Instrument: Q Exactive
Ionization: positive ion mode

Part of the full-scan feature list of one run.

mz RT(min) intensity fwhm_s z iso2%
547.972 12.22 3.4e5 18 - -
323.058 12.22 1.4e5 12 - -
447.022 12.22 1.3e5 29 - -
320.054 12.22 1.3e5 12 - -
444.031 12.22 1.2e5 31 - -
201.039 12.22 1.1e5 15 - -
991.913 12.22 7.0e4 17 - -
191.012 12.22 5.6e4 12 - -
194.016 12.22 5.4e4 12 - -
564.997 12.22 4.1e4 17 - -
189.160 12.25 1.9e5 23 - -
364.098 12.25 1.1e5 14 - -
215.081 12.25 1.0e5 12 - -
570.950 12.25 5.0e4 18 - -
363.050 12.25 4.9e4 17 - -
360.047 12.25 4.4e4 14 - -
986.968 12.25 3.9e4 11 - -
243.026 12.27 5.6e4 23 - -
292.982 12.30 6.4e4 14 - -
699.969 12.33 5.5e4 14 1 -
310.008 12.35 1.2e5 17 - -
384.077 12.35 9.6e4 17 - -
264.071 12.35 5.4e4 15 - -
297.056 12.38 2.4e5 17 1 12
341.003 12.38 1.1e5 25 - -
389.032 12.38 6.1e4 12 - -
210.061 12.38 3.9e4 15 - -
215.016 12.40 3.7e5 12 1 -
256.030 12.40 1.2e5 15 - -
331.007 12.40 7.5e4 15 - -
367.093 12.43 1.1e5 83 - -
236.998 12.43 9.8e4 22 - -
176.139 12.43 8.5e4 32 - -
289.980 12.43 4.1e4 18 - -
185.128 12.43 4.0e4 25 - -
609.075 12.45 7.8e4 15 1 -
369.249 12.51 3.2e5 23 1 -
606.084 12.51 8.2e4 14 - -
356.075 12.51 7.2e4 12 - -
547.989 12.51 7.1e4 17 - -
528.940 12.51 4.9e4 40 - -
507.955 12.53 2.8e5 37 1 10
506.958 12.53 2.0e5 37 - -
505.960 12.53 1.5e5 18 - -
546.988 12.53 6.8e4 20 - -
548.985 12.53 6.5e4 15 1 -
507.970 12.53 6.0e4 9 - -
527.942 12.53 4.4e4 20 - -
522.988 12.53 3.8e4 15 - -
505.975 12.56 9.0e4 20 - -
529.938 12.56 7.8e4 46 1 -
114.045 12.56 4.1e4 26 - -
116.071 12.58 3.1e5 23 1 -
506.972 12.58 5.5e4 19 - -
112.051 12.58 3.9e4 32 - -
115.087 12.61 8.4e4 20 - -
144.982 12.63 4.0e5 15 - -
188.055 12.63 1.2e5 26 - -
384.053 12.63 5.0e4 23 - -
263.087 12.69 8.8e4 15 - -
306.093 12.71 4.5e5 14 1 -
328.075 12.71 3.3e5 12 1 -
292.988 12.71 1.2e5 15 1 -
344.049 12.71 7.3e4 14 - -
271.006 12.71 5.5e4 15 - -
307.089 12.71 4.2e4 14 - -
392.082 12.76 5.1e4 20 - -
199.143 12.81 6.2e4 23 - -
402.087 12.81 4.2e4 17 - -
221.003 12.81 4.1e4 36 - -
144.102 12.84 2.6e5 20 1 -
424.102 12.84 2.4e5 14 1 -
446.083 12.84 4.6e4 12 - -
243.158 12.92 9.5e4 6 - -
146.165 12.94 4.3e5 19 1 -
129.139 12.94 9.0e4 22 - -
142.948 12.94 6.7e4 73 - -
231.043 12.94 4.9e4 16 - -
177.033 12.97 7.9e4 17 - -
331.061 12.97 7.5e4 12 - -
350.039 12.97 5.5e4 11 - -
328.057 13.00 4.0e5 12 1 -
344.031 13.00 5.3e4 12 - -
309.079 13.02 3.5e5 16 1 -
988.880 13.15 6.5e4 16 - -
586.994 13.18 1.7e5 23 - -
548.972 13.18 1.3e5 22 - -
548.957 13.18 1.2e5 23 - -
545.967 13.18 1.2e5 25 1 -
563.977 13.18 5.9e4 20 - -
136.062 13.20 4.8e5 23 - -
589.985 13.20 1.9e5 23 1 17
545.981 13.20 1.0e5 23 - -
988.469 13.20 7.8e4 9 - -
565.985 13.20 7.5e4 22 - -
562.993 13.20 6.7e4 26 - -
566.968 13.20 6.5e4 23 - -
406.006 13.20 4.3e4 16 - -
570.954 13.20 4.2e4 25 - -
588.990 13.20 3.9e4 22 - -
